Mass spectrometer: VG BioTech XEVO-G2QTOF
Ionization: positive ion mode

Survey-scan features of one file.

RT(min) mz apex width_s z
1.24 152.056 1.3e3 3 -
1.24 147.028 7.1e2 4 -
1.24 130.086 9.0e2 3 -
1.24 264.106 5.3e2 2 -
1.24 230.991 5.8e2 4 -
1.25 144.102 7.0e2 3 -
1.25 202.950 5.8e2 3 -
1.25 262.091 4.8e2 1 -
1.26 393.983 5.7e2 5 -
1.28 262.089 6.6e2 1 -
1.28 335.936 5.0e2 1 -
1.29 160.060 7.9e2 2 -
1.29 353.174 6.7e2 2 -
1.30 142.085 1.3e3 2 -
1.31 246.093 6.9e2 1 -
1.31 576.077 5.3e2 2 -
1.33 525.185 6.3e2 1 -
1.33 424.146 7.2e2 2 -
1.34 150.058 1.2e3 3 -
1.34 263.095 1.6e3 4 -
1.34 576.088 1.2e3 4 -
1.34 578.104 6.6e2 3 -
1.34 226.070 1.7e3 3 -
1.35 188.091 6.2e2 3 -
1.35 443.158 7.9e2 3 -
1.36 245.085 1.7e3 5 -
1.36 344.121 6.2e2 1 -
1.36 524.165 5.5e2 1 -
1.37 169.035 7.0e2 4 -
1.38 525.199 6.3e2 3 1
1.40 188.088 5.9e2 1 -
1.40 300.044 6.0e2 1 -
1.41 247.102 6.6e2 1 -
1.41 116.070 5.2e2 7 -
1.41 102.055 9.2e2 4 -
1.42 247.100 1.0e3 5 -
1.43 303.067 5.1e2 4 -
1.43 580.122 6.0e2 2 -
1.44 527.209 5.7e2 2 1
1.44 444.169 9.2e2 3 -
